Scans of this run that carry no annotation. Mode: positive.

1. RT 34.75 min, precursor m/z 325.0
Dominant: [206.9 / 208.9 / 256.8]
Minor: [198.8]

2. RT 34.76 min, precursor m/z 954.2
Dominant: [670.6 / 671.3]
Major: [811.7 / 812.3]
Minor: [778.7 / 780.7 / 813.0 / 880.8 / 954.0]
Trace: [895.4 / 896.2 / 925.0 / 934.5]

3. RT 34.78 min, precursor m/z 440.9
Dominant: [372.8]
Major: [206.9 / 325.0]
Minor: [208.9 / 314.8 / 322.8 / 382.9]
Trace: [256.8 / 312.9 / 381.0]

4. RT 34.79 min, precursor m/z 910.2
Dominant: [626.8 / 768.0]
Minor: [627.7 / 769.0 / 836.8 / 909.9]
Trace: [832.1 / 890.8]

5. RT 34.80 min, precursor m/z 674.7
Dominant: [548.7 / 558.9 / 606.7]
Major: [556.7]
Minor: [431.0 / 440.9 / 443.0 / 490.8 / 546.8 / 614.7 / 616.8]
Trace: [554.9]

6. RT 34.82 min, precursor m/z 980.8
Dominant: [786.8]
Major: [784.7 / 794.7 / 796.5]
Minor: [281.3 / 341.2 / 561.2 / 604.6 / 605.3 / 697.1 / 746.2 / 776.8 / 792.7 / 802.5 / 804.7 / 806.8 / 832.4 / 866.3 / 869.9 / 906.8 / 951.5 / 968.7]
Trace: [623.2 / 880.3 / 895.8 / 912.5]

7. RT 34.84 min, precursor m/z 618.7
Dominant: [492.7 / 500.7 / 550.7]
Major: [490.9 / 502.8]
Minor: [382.9 / 384.9 / 498.8 / 558.9 / 560.7]
Trace: [256.8]

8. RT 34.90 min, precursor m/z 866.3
Dominant: [582.8 / 724.1 / 846.9]
Minor: [583.8 / 724.8 / 866.0]
Trace: [822.0 / 851.9]

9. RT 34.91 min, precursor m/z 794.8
Dominant: [726.8]
Major: [668.8 / 676.8 / 678.6 / 736.6]
Minor: [550.8 / 608.8 / 610.5 / 644.7 / 666.8 / 674.7 / 734.8 / 765.9]
Trace: [548.9 / 552.8 / 558.8 / 560.8 / 618.9 / 780.3]

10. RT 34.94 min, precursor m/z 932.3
Dominant: [648.7 / 649.4 / 789.7]
Major: [790.6]
Minor: [890.1]
Trace: [896.2 / 914.9 / 932.1]

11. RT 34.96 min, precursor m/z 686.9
Dominant: [560.7 / 618.7]
Major: [568.9 / 570.8]
Minor: [452.8 / 492.9 / 500.8 / 550.8 / 558.8 / 566.8 / 568.2 / 626.8 / 627.7 / 628.9 / 672.1 / 676.9 / 686.6]
Trace: [373.2 / 442.8 / 445.0 / 657.8]

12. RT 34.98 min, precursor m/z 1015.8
Dominant: [865.3]
Major: [866.1]
Minor: [715.1 / 958.0 / 976.8 / 995.9 / 996.6]
Trace: [629.7 / 843.8 / 889.8 / 904.4 / 933.4 / 981.5 / 986.8 / 998.6]

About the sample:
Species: Actaea racemosa
MS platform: LTQ XL
Material: seed extract
Project: Analysis of botanicals and botanical supplements by LC-MS/MS-based molecular networking: approaches for annotating plant metabolites and authentication
Accession: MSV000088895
